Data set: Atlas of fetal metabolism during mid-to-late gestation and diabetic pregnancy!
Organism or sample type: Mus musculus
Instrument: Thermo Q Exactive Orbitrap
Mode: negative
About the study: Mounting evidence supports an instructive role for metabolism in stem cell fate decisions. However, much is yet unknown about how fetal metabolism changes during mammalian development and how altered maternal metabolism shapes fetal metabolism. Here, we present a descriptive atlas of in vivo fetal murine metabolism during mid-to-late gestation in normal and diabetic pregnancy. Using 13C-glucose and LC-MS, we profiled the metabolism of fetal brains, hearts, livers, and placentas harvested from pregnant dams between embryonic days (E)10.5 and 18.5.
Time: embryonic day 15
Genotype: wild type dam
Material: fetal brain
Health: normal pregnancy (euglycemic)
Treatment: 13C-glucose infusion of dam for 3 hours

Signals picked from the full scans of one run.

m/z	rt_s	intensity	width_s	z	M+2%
273.9848	244	4.5e4	29	-	-
327.0224	244	4.0e4	19	-	-
111.0490	244	3.8e4	32	-	-
258.0783	244	3.8e4	19	-	-
253.0855	244	2.9e4	276	-	-
160.9480	244	2.6e4	109	-	-
114.0287	244	2.6e4	29	-	-
415.0652	244	2.4e4	32	-	-
187.1080	244	2.2e4	23	-	-
148.0602	244	1.9e4	32	-	-
188.0506	247	2.4e5	26	-	-
265.0435	247	1.8e5	26	1	-
192.0643	247	1.6e5	26	-	-
115.0022	247	1.1e5	125	-	-
92.0387	247	1.1e5	26	-	-
115.0191	247	1.0e5	32	-	-
350.1082	247	1.0e5	42	-	-
106.9422	247	8.5e4	19	-	-
344.0884	247	6.7e4	22	-	-
201.0565	247	6.0e4	25	-	-
93.0372	247	5.5e4	29	-	-
328.0445	247	5.5e4	35	-	-
437.0660	247	5.2e4	22	-	-
327.0435	247	4.5e4	32	-	-
118.0292	247	4.1e4	26	-	-
114.0227	247	3.7e4	22	-	-
340.0821	247	3.7e4	22	-	-
164.1246	247	3.2e4	38	-	-
167.0525	247	2.9e4	216	-	-
110.0233	247	2.7e4	165	-	-
411.1497	247	2.6e4	22	-	-
476.1302	247	2.5e4	32	-	-
74.0228	247	2.4e4	45	-	-
236.0004	247	2.2e4	19	-	-
288.9852	251	1.9e5	32	1	-
404.1298	251	1.8e5	29	1	-
92.0454	251	1.1e5	13	-	-
92.0367	251	1.0e5	45	-	-
454.1488	251	1.0e5	26	-	-
435.0885	251	8.2e4	41	-	-
233.0827	251	7.6e4	19	-	-
333.0929	251	7.5e4	26	-	-
111.0066	251	4.7e4	80	-	-
133.0299	251	4.7e4	29	-	-
286.0673	251	3.9e4	32	-	-
103.9187	251	3.8e4	60	-	-
440.0764	251	3.4e4	13	-	-
269.9783	251	2.9e4	32	-	-
187.0125	251	2.7e4	19	-	-
187.0704	251	2.6e4	16	-	-
168.0571	251	1.9e4	166	-	-
245.0770	254	2.4e5	35	1	14
270.9748	254	1.2e5	29	-	-
223.0383	254	1.1e5	29	-	-
182.9352	254	1.1e5	51	-	-
182.8977	254	1.1e5	45	-	-
217.0343	254	9.4e4	32	-	-
291.9953	254	8.8e4	32	-	-
487.1301	254	6.6e4	26	-	-
149.0545	254	6.1e4	32	-	-
110.9877	254	5.8e4	25	-	-
287.9888	254	5.2e4	32	-	-
366.9622	254	4.7e4	22	-	-
184.9323	254	4.0e4	95	-	-
246.0715	254	3.9e4	32	-	-
166.9560	254	3.3e4	48	-	-
336.1031	254	3.1e4	16	-	-
246.9606	254	3.1e4	166	-	-
166.0291	254	2.9e4	85	-	-
495.1155	254	2.4e4	19	-	-
190.0226	254	2.2e4	16	-	-
330.1296	254	2.1e4	22	-	-
279.0381	257	1.6e5	32	1	28
413.1668	257	7.8e4	35	-	-
197.0045	257	4.6e4	26	-	-
174.0395	257	4.3e4	32	-	-
112.0156	257	4.3e4	32	-	-
227.0314	257	3.6e4	26	-	-
324.0736	257	3.2e4	25	-	-
111.0320	257	3.1e4	26	-	-
188.9380	257	2.6e4	13	-	-
309.0331	257	2.5e4	29	-	-
361.1494	257	2.4e4	85	-	-
236.0932	257	2.3e4	13	-	-
173.9563	257	2.1e4	60	-	-
157.0117	260	1.3e5	32	-	-
379.0996	260	1.2e5	16	-	-
90.0361	260	1.2e5	29	-	-
182.9877	260	1.0e5	63	-	-
92.0396	260	8.3e4	35	-	-
346.1178	260	8.0e4	26	-	-
239.0390	260	4.9e4	29	-	-
90.0203	260	3.3e4	16	-	-
94.9915	260	3.1e4	16	-	-
110.0344	260	3.1e4	41	-	-
323.0638	260	2.1e4	16	-	-
436.0915	260	2.0e4	16	-	-
260.1286	260	1.9e4	25	-	-
365.0454	260	1.9e4	26	-	-
90.0485	264	1.5e5	32	-	-
374.1558	264	1.4e5	22	1	-
130.1249	264	1.4e5	16	-	-
152.0503	264	1.3e5	13	-	-
183.0277	264	1.3e5	22	-	-
130.1013	264	1.1e5	47	-	-
129.0367	264	1.1e5	16	-	-
91.0522	264	1.0e5	32	-	-
342.0126	264	9.9e4	22	-	-
151.9937	264	7.2e4	13	-	-
145.0127	264	6.3e4	47	-	-
130.0900	264	5.9e4	35	-	-
401.0874	264	4.9e4	16	-	-
94.0486	264	4.2e4	29	-	-
151.9923	264	4.1e4	16	-	-
293.0509	264	4.0e4	19	-	-
398.0869	264	3.9e4	16	-	-
217.0514	264	3.8e4	38	-	-
310.0219	264	3.5e4	16	-	-
166.0603	264	3.2e4	47	-	-
130.0785	264	2.8e4	16	-	-
227.0915	264	2.5e4	47	-	-
347.1103	264	2.1e4	19	-	-
298.0229	267	2.1e5	28	-	-
372.1039	267	1.7e5	22	1	24
79.9555	267	1.0e5	63	-	-
226.0823	267	9.0e4	32	-	-
130.0806	267	8.2e4	9	-	-
399.0799	267	7.3e4	25	-	-
173.9829	267	7.1e4	32	-	-
131.0829	267	4.8e4	35	-	-
169.0162	267	4.4e4	25	-	-
182.9300	267	4.2e4	22	-	-
99.0072	267	4.1e4	67	-	-
451.1456	267	4.0e4	19	-	-
174.0759	267	3.5e4	57	-	-
106.9794	267	2.9e4	25	-	-
202.0159	267	2.8e4	16	-	-
166.0310	267	2.6e4	25	-	-
231.0976	267	2.5e4	29	-	-
136.0269	267	2.1e4	28	-	-
375.1137	267	1.8e4	13	-	-
218.0852	270	1.5e5	35	-	-
207.0763	270	1.5e5	29	-	-
325.9664	270	1.3e5	28	-	-
115.0022	270	1.1e5	28	-	-
151.9504	270	1.0e5	16	-	-
151.9947	270	8.8e4	22	-	-
322.1133	270	8.7e4	32	-	-
161.0441	270	8.6e4	50	-	-
363.0891	270	4.8e4	28	-	-
411.1256	270	4.8e4	35	-	-
370.0913	270	4.3e4	19	-	-
324.1654	270	3.6e4	25	-	-
184.9886	270	3.3e4	51	-	-
393.0712	270	3.1e4	32	-	-
158.0808	270	3.0e4	57	-	-
152.0134	270	2.8e4	19	-	-
152.9985	270	2.7e4	28	-	-
375.0216	270	2.5e4	25	-	-
142.0858	270	2.0e4	35	-	-
305.1359	270	1.9e4	22	-	-
166.0647	270	1.7e4	260	-	-
220.0919	273	2.4e5	32	1	-
219.0886	273	1.3e5	32	-	-
281.0981	273	1.1e5	16	-	-
151.9795	273	9.3e4	22	-	-
130.0910	273	8.9e4	41	-	-
152.0201	273	7.1e4	38	-	-
309.0671	273	5.0e4	19	-	-
308.0726	273	4.3e4	25	-	-
236.9789	273	4.0e4	15	-	-
400.0827	273	3.8e4	19	-	-
130.0927	273	3.6e4	35	-	-
311.0736	273	3.4e4	19	-	-
310.0707	273	2.7e4	12	-	-
184.0715	273	2.4e4	32	-	-
447.2082	273	2.1e4	31	-	-
77.0130	273	1.6e4	81	-	-
89.0458	276	1.8e5	12	-	-
235.9526	276	1.5e5	28	-	-
146.9646	276	7.7e4	12	-	-
280.0777	276	6.0e4	15	-	-
151.9527	276	4.8e4	32	-	-
273.0755	276	3.7e4	19	-	-
220.1181	276	3.2e4	25	-	-
264.0732	276	3.1e4	22	-	-
444.1972	276	2.7e4	25	-	-
291.0398	276	2.4e4	25	-	-
339.1218	276	2.1e4	25	-	-
256.0932	276	1.7e4	16	-	-
158.1172	279	1.8e5	34	1	22
176.0551	279	1.7e5	31	1	13
236.0039	279	1.1e5	34	-	-
270.1011	279	6.4e4	35	-	-
130.0816	279	6.2e4	22	-	-
136.0059	279	5.6e4	31	-	-
241.1073	279	3.6e4	38	-	-
256.0666	279	3.2e4	19	-	-
300.1191	279	2.8e4	15	-	-
196.0716	279	2.8e4	29	-	-
